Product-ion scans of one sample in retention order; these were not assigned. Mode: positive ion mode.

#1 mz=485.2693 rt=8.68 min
|Peak m/z|norm. int.|
|---:|---:|
|95.0850|234|
|139.0150|1991|
|177.0303|233|
|201.0337|271|
|213.0516|883|
|285.2415|9999|
|405.2394|587|
|485.2667|840|

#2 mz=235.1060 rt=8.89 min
|Peak m/z|norm. int.|
|---:|---:|
|111.0532|1758|
|151.0387|4782|
|152.0419|149|
|235.1056|9999|

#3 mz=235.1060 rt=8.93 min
|Peak m/z|norm. int.|
|---:|---:|
|111.0533|1675|
|151.0388|4401|
|235.1060|9999|

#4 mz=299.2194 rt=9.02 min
|Peak m/z|norm. int.|
|---:|---:|
|298.3459|2116|
|299.0807|281|
|299.1678|354|
|299.2186|9999|
|299.3489|806|

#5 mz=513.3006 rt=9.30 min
|Peak m/z|norm. int.|
|---:|---:|
|139.0149|2420|
|177.0304|267|
|195.0410|206|
|201.0338|294|
|213.0515|920|
|313.2725|9999|
|314.2758|1039|
|433.2697|472|

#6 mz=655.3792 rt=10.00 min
|Peak m/z|norm. int.|
|---:|---:|
|367.1117|688|
|411.1378|429|
|455.1639|5849|
|456.1674|1091|
|513.3745|1202|
|575.4109|8207|
|576.4144|3174|
|577.4165|492|
|637.3669|813|
|655.3774|9999|

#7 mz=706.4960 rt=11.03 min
|Peak m/z|norm. int.|
|---:|---:|
|113.9379|298|
|385.6667|304|
|439.1962|889|
|495.2640|9999|
|523.2938|569|
|524.2961|398|
|551.3262|8402|
|585.1993|337|
|607.3871|2593|
|641.1667|298|

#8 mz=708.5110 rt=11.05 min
|Peak m/z|norm. int.|
|---:|---:|
|81.1133|5120|
|149.9940|4745|
|227.2013|9009|
|350.8355|4766|
|418.0323|4725|
|430.4347|4591|
|446.3505|4553|
|498.3763|4556|
|551.3243|9999|
|552.3283|4594|

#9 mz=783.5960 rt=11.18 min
|Peak m/z|norm. int.|
|---:|---:|
|56.8979|73|
|84.9380|69|
|175.0632|69|
|199.1323|130|
|255.1221|70|
|527.3456|179|
|531.9995|68|
|583.4076|106|
|682.9057|69|
|783.5911|9999|

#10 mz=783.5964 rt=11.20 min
|Peak m/z|norm. int.|
|---:|---:|
|279.1695|67|
|297.3444|69|
|307.8672|63|
|426.1743|64|
|458.3268|62|
|527.3493|162|
|557.3927|69|
|583.4080|96|
|725.0213|63|
|783.5918|9999|

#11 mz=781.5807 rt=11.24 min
|Peak m/z|norm. int.|
|---:|---:|
|581.3983|57|
|781.5772|9999|

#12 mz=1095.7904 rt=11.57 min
|Peak m/z|norm. int.|
|---:|---:|
|125.0639|245|
|187.9175|277|
|245.2906|256|
|249.1233|254|
|373.2409|248|
|713.2466|354|
|849.1283|276|
|941.0686|247|
|999.2335|254|
|1095.7850|9999|

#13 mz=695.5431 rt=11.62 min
|Peak m/z|norm. int.|
|---:|---:|
|285.2408|206|
|311.2940|133|
|439.3004|207|
|441.2444|117|
|467.2585|536|
|469.2756|1033|
|470.2771|151|
|495.2874|124|
|495.3606|133|
|695.5436|9999|

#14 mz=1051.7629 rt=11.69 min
|Peak m/z|norm. int.|
|---:|---:|
|90.0456|118|
|97.9874|117|
|171.8837|121|
|188.8261|136|
|194.0609|117|
|211.0415|127|
|355.9312|117|
|751.2858|129|
|1045.4076|124|
|1051.7581|9999|

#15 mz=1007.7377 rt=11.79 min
|Peak m/z|norm. int.|
|---:|---:|
|221.0393|95|
|270.8817|110|
|283.2615|192|
|307.2611|142|
|340.7878|107|
|391.7562|112|
|475.5369|99|
|644.6961|97|
|835.9309|100|
|1007.7323|9999|

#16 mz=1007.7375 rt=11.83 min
|Peak m/z|norm. int.|
|---:|---:|
|71.0164|89|
|74.0981|90|
|106.9103|89|
|149.1569|79|
|209.9929|80|
|370.0708|85|
|556.9388|84|
|801.9482|121|
|946.5444|132|
|1007.7326|9999|

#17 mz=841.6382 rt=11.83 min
|Peak m/z|norm. int.|
|---:|---:|
|227.1998|8891|
|228.2031|1842|
|841.6339|9999|

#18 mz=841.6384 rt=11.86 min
|Peak m/z|norm. int.|
|---:|---:|
|119.0267|154|
|227.1996|1898|
|227.2713|90|
|228.2031|621|
|422.4562|96|
|491.5456|96|
|493.2855|90|
|561.5215|94|
|678.4105|89|
|841.6335|9999|

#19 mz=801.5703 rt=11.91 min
|Peak m/z|norm. int.|
|---:|---:|
|63.9454|380|
|116.1348|453|
|125.1191|382|
|184.0717|1543|
|292.2611|380|
|336.3268|422|
|350.1205|547|
|385.6575|377|
|773.1916|451|
|801.5637|9999|

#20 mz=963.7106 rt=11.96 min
|Peak m/z|norm. int.|
|---:|---:|
|59.0872|75|
|80.9939|76|
|399.9874|92|
|429.8878|120|
|445.1919|77|
|468.2432|83|
|483.6645|82|
|509.5481|91|
|570.7851|78|
|963.7061|9999|

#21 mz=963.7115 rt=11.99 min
|Peak m/z|norm. int.|
|---:|---:|
|85.0357|72|
|112.1133|104|
|139.8398|71|
|143.8614|109|
|328.0430|106|
|347.9149|72|
|509.3703|70|
|755.1980|70|
|827.5500|70|
|963.7067|9999|

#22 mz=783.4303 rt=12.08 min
|Peak m/z|norm. int.|
|---:|---:|
|270.9847|1092|
|273.1790|898|
|288.9951|273|
|329.0269|434|
|555.2186|9999|
|556.2217|2253|
|783.4261|4560|

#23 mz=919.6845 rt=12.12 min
|Peak m/z|norm. int.|
|---:|---:|
|159.8060|111|
|250.1405|118|
|314.1073|118|
|341.7686|121|
|404.4109|120|
|447.2145|126|
|482.5604|112|
|572.0115|116|
|914.8595|140|
|919.6808|9999|

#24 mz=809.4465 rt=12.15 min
|Peak m/z|norm. int.|
|---:|---:|
|270.9851|1566|
|273.1789|806|
|283.2613|403|
|288.9930|481|
|299.1945|875|
|329.0261|819|
|555.2189|9999|
|556.2202|492|
|581.2341|6313|
|809.4419|7621|

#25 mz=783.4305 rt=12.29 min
|Peak m/z|norm. int.|
|---:|---:|
|270.9851|1124|
|273.1792|951|
|288.9960|201|
|329.0272|534|
|555.2192|9999|
|556.2223|2076|
|783.4269|4907|

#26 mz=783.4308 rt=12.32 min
|Peak m/z|norm. int.|
|---:|---:|
|270.9848|1049|
|273.1789|838|
|329.0268|553|
|555.2187|9999|
|556.2220|1898|
|783.4264|4958|

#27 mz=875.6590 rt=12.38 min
|Peak m/z|norm. int.|
|---:|---:|
|85.1004|74|
|108.9705|82|
|117.0912|76|
|148.1582|101|
|177.1127|109|
|373.3551|75|
|460.2849|73|
|704.3578|74|
|778.2190|73|
|875.6545|9999|

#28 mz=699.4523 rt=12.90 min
|Peak m/z|norm. int.|
|---:|---:|
|699.4489|9999|

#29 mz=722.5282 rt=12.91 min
|Peak m/z|norm. int.|
|---:|---:|
|467.2331|2261|
|537.3110|9999|
|607.3890|2369|
|677.4711|243|

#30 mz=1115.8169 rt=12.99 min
|Peak m/z|norm. int.|
|---:|---:|
|114.0667|221|
|126.9884|229|
|152.0334|226|
|200.8994|222|
|583.7901|222|
|812.5398|237|
|830.0928|220|
|951.9231|233|
|965.0507|225|
|1115.8115|9999|

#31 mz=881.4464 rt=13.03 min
|Peak m/z|norm. int.|
|---:|---:|
|270.9846|2971|
|288.9955|557|
|321.1787|1390|
|323.1948|1886|
|329.0262|1774|
|603.2186|9999|
|604.2220|2519|
|605.2339|7861|
|606.2390|1797|
|619.4379|796|

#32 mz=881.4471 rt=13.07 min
|Peak m/z|norm. int.|
|---:|---:|
|270.9855|2396|
|288.9954|409|
|321.1789|1305|
|323.1951|1490|
|329.0264|1554|
|603.2188|9999|
|604.2164|559|
|605.2344|6806|
|606.2334|466|
|619.4377|763|

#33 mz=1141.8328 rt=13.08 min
|Peak m/z|norm. int.|
|---:|---:|
|292.0848|178|
|412.8670|167|
|434.1969|196|
|481.7304|180|
|596.3796|178|
|661.6530|167|
|741.4073|166|
|757.4660|185|
|973.8812|172|
|1141.8269|9999|

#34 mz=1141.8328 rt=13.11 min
|Peak m/z|norm. int.|
|---:|---:|
|55.0477|188|
|65.0152|176|
|99.0906|175|
|160.0809|173|
|164.0573|179|
|655.7869|179|
|700.5750|174|
|731.1133|183|
|996.2385|179|
|1141.8267|9999|

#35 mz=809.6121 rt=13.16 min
|Peak m/z|norm. int.|
|---:|---:|
|138.0201|91|
|229.8143|94|
|270.9865|242|
|272.8604|93|
|487.7172|112|
|555.2184|1019|
|581.2369|832|
|583.4238|93|
|681.4398|100|
|809.6085|9999|

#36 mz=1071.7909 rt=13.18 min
|Peak m/z|norm. int.|
|---:|---:|
|121.0415|121|
|144.0913|120|
|372.3295|124|
|455.2694|126|
|465.7169|114|
|497.5185|127|
|587.7021|144|
|680.3066|128|
|741.1974|116|
|1071.7853|9999|

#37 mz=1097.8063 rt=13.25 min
|Peak m/z|norm. int.|
|---:|---:|
|54.9547|119|
|70.9307|119|
|77.9030|131|
|188.0705|137|
|219.8168|156|
|305.3634|121|
|354.2844|132|
|697.0919|137|
|909.1463|135|
|1097.8015|9999|

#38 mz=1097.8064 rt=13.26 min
|Peak m/z|norm. int.|
|---:|---:|
|149.1897|209|
|516.1311|144|
|520.5835|152|
|814.9929|153|
|917.8844|149|
|932.0046|148|
|958.5878|214|
|1045.2955|144|
|1094.5930|149|
|1097.8018|9999|

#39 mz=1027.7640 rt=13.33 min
|Peak m/z|norm. int.|
|---:|---:|
|94.9768|120|
|140.0552|121|
|285.1045|127|
|323.3598|130|
|335.8195|113|
|487.5015|114|
|511.8347|163|
|540.4305|122|
|671.5297|119|
|1027.7592|9999|

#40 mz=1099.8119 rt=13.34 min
|Peak m/z|norm. int.|
|---:|---:|
|62.9108|607|
|119.8977|626|
|162.8451|641|
|301.2784|654|
|369.3278|638|
|488.6634|643|
|636.9927|634|
|651.6754|712|
|678.6720|628|
|1099.8109|9999|

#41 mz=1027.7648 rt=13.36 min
|Peak m/z|norm. int.|
|---:|---:|
|143.0032|91|
|168.0646|87|
|174.7892|93|
|179.9750|129|
|194.0717|91|
|306.1949|89|
|736.9935|101|
|738.1026|125|
|853.5278|88|
|1027.7594|9999|

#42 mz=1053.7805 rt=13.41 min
|Peak m/z|norm. int.|
|---:|---:|
|138.1623|157|
|239.8815|216|
|296.8291|164|
|301.0977|160|
|308.2526|159|
|371.0339|207|
|388.4225|155|
|453.7699|173|
|816.5820|174|
|1053.7739|9999|

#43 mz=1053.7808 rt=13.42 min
|Peak m/z|norm. int.|
|---:|---:|
|78.8750|115|
|97.0806|121|
|115.1458|117|
|141.1106|128|
|174.0648|115|
|561.3526|115|
|632.5878|115|
|733.0004|121|
|945.1062|119|
|1053.7754|9999|

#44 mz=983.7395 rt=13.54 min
|Peak m/z|norm. int.|
|---:|---:|
|98.0039|115|
|108.9695|112|
|160.8944|96|
|432.3872|107|
|492.4144|112|
|593.8790|119|
|595.3282|107|
|601.6075|117|
|647.5500|113|
|983.7319|9999|

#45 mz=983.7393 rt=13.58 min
|Peak m/z|norm. int.|
|---:|---:|
|102.8519|60|
|121.8571|64|
|131.0308|59|
|190.0194|78|
|266.8467|71|
|298.2575|70|
|551.8834|78|
|979.4000|77|
|983.7339|9999|

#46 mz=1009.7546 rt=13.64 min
|Peak m/z|norm. int.|
|---:|---:|
|70.0675|103|
|118.0173|159|
|120.9864|101|
|213.8923|103|
|309.2766|120|
|347.6717|105|
|392.8639|115|
|596.4044|118|
|675.6088|106|
|1009.7483|9999|

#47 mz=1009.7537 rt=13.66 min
|Peak m/z|norm. int.|
|---:|---:|
|65.0585|83|
|98.9963|75|
|106.9331|65|
|153.9476|87|
|174.9588|85|
|182.8393|78|
|463.8213|73|
|707.5311|73|
|736.4376|85|
|1009.7484|9999|

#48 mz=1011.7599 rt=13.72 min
|Peak m/z|norm. int.|
|---:|---:|
|445.4239|138|
|505.2068|135|
|546.7629|131|
|595.1279|136|
|680.8414|176|
|746.7501|196|
|927.8759|197|
|944.1672|142|
|974.3109|147|
|1011.7554|9999|

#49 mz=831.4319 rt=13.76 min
|Peak m/z|norm. int.|
|---:|---:|
|270.9852|2353|
|273.1800|917|
|288.9949|464|
|321.1802|1308|
|329.0271|981|
|555.2195|9999|
|603.2192|6860|
|604.2134|315|
|831.4269|7919|

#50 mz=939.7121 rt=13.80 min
|Peak m/z|norm. int.|
|---:|---:|
|127.1234|94|
|273.0138|105|
|291.7729|95|
|297.2780|90|
|331.3816|92|
|366.8149|104|
|368.2890|90|
|429.2679|96|
|749.8492|105|
|939.7067|9999|

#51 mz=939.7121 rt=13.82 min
|Peak m/z|norm. int.|
|---:|---:|
|69.0710|95|
|141.0202|67|
|183.9249|62|
|337.3348|65|
|546.8442|67|
|787.2402|65|
|795.2706|62|
|852.4048|71|
|853.5848|72|
|939.7060|9999|

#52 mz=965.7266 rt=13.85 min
|Peak m/z|norm. int.|
|---:|---:|
|109.8720|142|
|347.1470|157|
|353.7065|163|
|370.1390|143|
|480.3694|146|
|700.4501|147|
|701.1998|152|
|733.5036|238|
|766.8856|160|
|965.7228|9999|

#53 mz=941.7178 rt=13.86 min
|Peak m/z|norm. int.|
|---:|---:|
|97.0974|275|
|115.0096|271|
|163.0702|250|
|201.8521|288|
|303.6675|284|
|545.3133|274|
|552.6582|272|
|685.4781|421|
|926.4854|312|
|941.7121|9999|

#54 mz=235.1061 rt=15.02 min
|Peak m/z|norm. int.|
|---:|---:|
|111.0530|1673|
|151.0383|4711|
|175.0750|343|
|175.1113|396|
|179.1060|576|
|189.0907|285|
|189.1272|337|
|217.0855|343|
|217.1210|385|
|235.1047|9999|

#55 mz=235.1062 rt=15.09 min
|Peak m/z|norm. int.|
|---:|---:|
|111.0530|1501|
|151.0384|4426|
|175.0747|544|
|175.1122|392|
|179.1059|844|
|189.0912|365|
|189.1282|355|
|217.0867|303|
|217.1210|469|
|235.1068|9999|

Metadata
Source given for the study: environmental samples
Mass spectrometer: LTQ Orbitrap Elite
Material: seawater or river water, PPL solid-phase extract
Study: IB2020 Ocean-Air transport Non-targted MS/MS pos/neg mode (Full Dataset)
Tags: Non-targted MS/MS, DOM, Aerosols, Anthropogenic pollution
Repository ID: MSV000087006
